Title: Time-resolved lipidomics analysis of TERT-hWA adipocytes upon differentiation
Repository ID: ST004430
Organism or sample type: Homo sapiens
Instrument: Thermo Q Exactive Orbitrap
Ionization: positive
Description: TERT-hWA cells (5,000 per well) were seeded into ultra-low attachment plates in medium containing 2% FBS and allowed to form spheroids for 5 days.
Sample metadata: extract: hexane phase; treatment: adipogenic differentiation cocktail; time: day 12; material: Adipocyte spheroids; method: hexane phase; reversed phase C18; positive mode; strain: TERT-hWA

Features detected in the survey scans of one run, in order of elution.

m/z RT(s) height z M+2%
497.832 504 2.5e4 - -
266.139 504 2.2e4 - -
569.386 507 1.7e5 1 -
564.430 507 1.1e5 1 -
724.508 507 9.9e4 1 -
592.462 507 7.4e4 - -
585.358 507 6.9e4 - -
492.885 507 2.5e4 - -
284.870 507 2.4e4 - -
428.839 509 2.0e4 - -
271.033 512 7.5e4 - -
548.526 512 6.0e4 - -
303.290 512 2.8e4 - -
253.216 512 2.5e4 - -
507.860 512 2.3e4 - -
394.405 515 1.0e5 - -
497.259 515 3.4e4 - -
283.151 515 2.8e4 - -
400.234 515 2.2e4 - -
608.469 518 1.9e5 1 -
506.401 518 1.4e5 1 -
404.411 518 4.0e4 - -
777.813 518 2.3e4 - -
319.285 518 2.3e4 - -
1194.821 520 2.3e5 1 42
432.282 520 2.4e4 - -
481.474 523 5.3e4 - -
331.223 523 4.2e4 - -
526.532 523 2.9e4 - -
391.108 526 2.8e4 - -
565.820 526 2.3e4 - -
300.181 526 2.1e4 - -
422.343 529 2.6e5 1 -
383.331 529 6.8e4 - -
361.856 529 2.6e4 - -
436.400 529 2.5e4 - -
294.228 529 2.2e4 - -
662.479 531 8.2e4 - -
489.395 531 5.3e4 - -
511.377 531 4.5e4 - -
259.123 531 3.0e4 - -
352.103 531 2.9e4 - -
494.334 531 2.7e4 - -
350.822 531 2.6e4 - -
499.290 534 4.5e4 - -
434.781 534 2.8e4 - -
284.222 534 2.4e4 - -
362.217 534 2.1e4 - -
510.453 537 2.9e4 - -
460.784 537 2.6e4 - -
631.810 540 3.5e4 - -
699.797 540 2.8e4 - -
924.272 542 3.5e5 1 79
260.194 542 2.9e4 - -
368.265 542 2.0e4 - -
708.513 545 4.6e4 - -
328.249 545 2.3e4 - -
652.450 548 3.3e5 1 -
624.419 548 1.5e5 - -
607.392 548 1.4e5 1 -
629.373 548 1.1e5 - -
253.142 548 2.6e4 - -
698.792 548 2.3e4 - -
266.139 548 2.3e4 - -
278.132 548 2.2e4 - -
586.425 550 2.1e5 - -
614.458 550 1.7e5 1 -
504.500 550 5.7e4 - -
373.070 550 2.9e4 - -
431.238 550 2.5e4 - -
533.419 553 1.7e5 1 -
631.497 553 1.6e5 1 -
713.457 553 1.4e5 1 -
528.463 553 7.7e4 - -
439.872 553 3.2e4 - -
575.408 556 2.5e5 1 -
582.510 556 1.0e5 - -
362.759 556 2.8e4 - -
507.860 556 2.7e4 - -
321.206 556 2.2e4 - -
593.361 559 4.2e5 1 -
760.202 559 2.4e5 1 49
672.499 559 1.0e5 - -
503.410 559 5.2e4 - -
283.973 559 2.7e4 - -
489.877 559 2.6e4 - -
647.423 561 3.6e5 1 -
544.458 561 3.3e5 1 -
585.356 561 3.2e5 1 -
710.491 561 2.0e5 1 -
572.489 561 1.6e5 1 -
715.445 561 1.3e5 - -
565.387 561 8.9e4 - -
610.409 561 8.5e4 - -
548.468 561 4.7e4 - -
762.821 561 3.6e4 - -
719.854 561 2.8e4 - -
317.305 561 2.6e4 - -
700.235 564 3.8e5 1 49
525.393 564 5.0e4 - -
